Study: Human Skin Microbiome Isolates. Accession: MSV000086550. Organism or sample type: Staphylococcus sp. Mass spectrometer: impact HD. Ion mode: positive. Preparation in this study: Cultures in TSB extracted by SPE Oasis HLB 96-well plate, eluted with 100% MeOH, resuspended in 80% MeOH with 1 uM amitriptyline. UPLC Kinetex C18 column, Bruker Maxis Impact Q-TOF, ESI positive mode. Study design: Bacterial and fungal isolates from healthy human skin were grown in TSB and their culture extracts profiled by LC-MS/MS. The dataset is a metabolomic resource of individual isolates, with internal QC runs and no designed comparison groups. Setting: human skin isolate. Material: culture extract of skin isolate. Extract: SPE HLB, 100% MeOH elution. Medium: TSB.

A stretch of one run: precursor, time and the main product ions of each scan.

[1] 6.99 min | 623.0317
Vs, above 70% of base peak: 540.004 / 623.031
S, 30-70%: 477.985 / 558.014
M, 10-30%: 331.945 / 393.965 / 413.973 / 415.967 / 455.982 / 475.989

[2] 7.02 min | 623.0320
Vs, above 70% of base peak: 540.004 / 623.032
S, 30-70%: 477.986 / 558.015
M, 10-30%: 331.945 / 393.964 / 413.971 / 415.967 / 455.983 / 475.990

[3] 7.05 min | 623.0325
Vs, above 70% of base peak: 540.004 / 623.032
S, 30-70%: 477.987 / 558.016
M, 10-30%: 331.945 / 393.965 / 413.972 / 415.966 / 455.984 / 475.991

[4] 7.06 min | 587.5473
Vs, above 70% of base peak: 587.547
W, below 10%: 184.870 / 295.111 / 519.266 / 520.264 / 558.012 / 585.434 / 586.047

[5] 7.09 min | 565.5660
Vs, above 70% of base peak: 282.267 / 310.301
S, 30-70%: 283.270 / 311.300
M, 10-30%: 281.284 / 299.294 / 309.315 / 327.329
W, below 10%: 284.282 / 312.316

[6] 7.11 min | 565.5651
Vs, above 70% of base peak: 282.267 / 310.300
M, 10-30%: 281.284 / 283.272 / 284.282 / 299.298 / 309.317 / 311.300 / 327.326
W, below 10%: 312.318

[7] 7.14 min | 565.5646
Vs, above 70% of base peak: 282.267 / 310.300
S, 30-70%: 283.271
M, 10-30%: 281.285 / 284.279 / 299.293 / 309.316 / 311.302 / 327.327
W, below 10%: 184.871

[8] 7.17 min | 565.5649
Vs, above 70% of base peak: 282.267 / 310.300
S, 30-70%: 311.303
M, 10-30%: 281.285 / 283.270 / 284.281 / 299.294 / 309.313 / 327.327
W, below 10%: 312.311

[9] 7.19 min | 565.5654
Vs, above 70% of base peak: 282.268 / 310.301
M, 10-30%: 281.283 / 283.272 / 284.281 / 299.294 / 309.316 / 311.304 / 327.327
W, below 10%: 312.310

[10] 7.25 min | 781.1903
Vs, above 70% of base peak: 781.192
W, below 10%: 116.121 / 299.059 / 301.048 / 355.059 / 356.057 / 357.059 / 607.383 / 778.591 / 779.542

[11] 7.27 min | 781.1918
Vs, above 70% of base peak: 781.191
W, below 10%: 116.121 / 299.050 / 355.059 / 356.061 / 357.065 / 358.065 / 359.022 / 371.091 / 779.621

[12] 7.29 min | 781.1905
Vs, above 70% of base peak: 781.192
W, below 10%: 105.045 / 116.122 / 122.071 / 223.046 / 301.049 / 357.060 / 502.386 / 588.554 / 607.381

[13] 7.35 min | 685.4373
Vs, above 70% of base peak: 685.437
W, below 10%: 311.283

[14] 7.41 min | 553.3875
Vs, above 70% of base peak: 550.627
S, 30-70%: 551.631
M, 10-30%: 313.171
W, below 10%: 183.131 / 229.139 / 251.108 / 298.342 / 551.278 / 551.353 / 553.389

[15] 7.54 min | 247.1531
Vs, above 70% of base peak: 124.064
M, 10-30%: 148.065 / 165.094
W, below 10%: 83.032 / 107.036 / 125.067 / 149.067 / 154.055

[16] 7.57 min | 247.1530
Vs, above 70% of base peak: 124.063
M, 10-30%: 107.036 / 148.066
W, below 10%: 66.005 / 120.060 / 125.067 / 165.095 / 189.094

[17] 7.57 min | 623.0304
Vs, above 70% of base peak: 540.004 / 623.032
S, 30-70%: 477.987 / 558.016
M, 10-30%: 331.945 / 393.962 / 413.972 / 415.967 / 455.981 / 475.989

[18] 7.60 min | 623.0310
Vs, above 70% of base peak: 540.004 / 623.031
S, 30-70%: 477.985 / 558.013
M, 10-30%: 393.964 / 413.972 / 415.966 / 455.984 / 475.989 / 541.005

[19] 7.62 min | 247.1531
Vs, above 70% of base peak: 124.064
M, 10-30%: 148.066 / 165.095
W, below 10%: 107.035 / 125.070 / 189.096

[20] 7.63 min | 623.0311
Vs, above 70% of base peak: 540.003 / 623.032
S, 30-70%: 477.986 / 558.012
M, 10-30%: 331.945 / 393.964 / 413.969 / 415.965 / 455.984 / 475.989

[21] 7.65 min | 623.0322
Vs, above 70% of base peak: 540.004 / 623.030
S, 30-70%: 477.983 / 558.013
M, 10-30%: 331.943 / 393.964 / 413.970 / 415.966 / 455.983 / 475.991

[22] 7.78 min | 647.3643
Vs, above 70% of base peak: 647.365
W, below 10%: 123.019 / 158.945 / 200.937 / 226.936 / 240.952 / 329.155 / 519.262 / 608.417 / 645.497

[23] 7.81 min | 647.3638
Vs, above 70% of base peak: 647.363
W, below 10%: 90.952 / 104.966 / 123.019 / 200.938 / 240.953 / 255.103 / 441.283 / 608.425 / 645.506

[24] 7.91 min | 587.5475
Vs, above 70% of base peak: 587.547
M, 10-30%: 519.258
W, below 10%: 158.941 / 205.025 / 263.118 / 474.312 / 520.261 / 585.444 / 585.479 / 585.528

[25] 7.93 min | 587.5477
Vs, above 70% of base peak: 587.549
M, 10-30%: 519.260 / 585.446
W, below 10%: 90.950 / 158.943 / 184.963 / 474.313 / 520.260 / 585.288 / 585.520

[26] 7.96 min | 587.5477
Vs, above 70% of base peak: 587.547
S, 30-70%: 519.258
M, 10-30%: 520.261 / 585.454
W, below 10%: 90.950 / 107.941 / 158.946 / 437.198 / 584.520 / 585.532

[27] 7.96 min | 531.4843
Vs, above 70% of base peak: 531.483
W, below 10%: 90.950 / 123.019 / 158.944 / 209.059 / 226.936 / 529.253 / 529.388 / 529.457

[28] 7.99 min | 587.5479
Vs, above 70% of base peak: 587.548
M, 10-30%: 519.259 / 585.448
W, below 10%: 146.982 / 158.944 / 176.993 / 226.936 / 520.264 / 584.576 / 585.528

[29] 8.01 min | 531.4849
Vs, above 70% of base peak: 531.483
W, below 10%: 132.966 / 134.979 / 158.944 / 196.977 / 226.940 / 291.145 / 529.276 / 529.403 / 529.452

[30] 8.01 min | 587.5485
Vs, above 70% of base peak: 587.548
M, 10-30%: 519.258
W, below 10%: 90.950 / 176.997 / 295.102 / 520.266 / 521.263 / 585.323 / 585.447 / 585.539
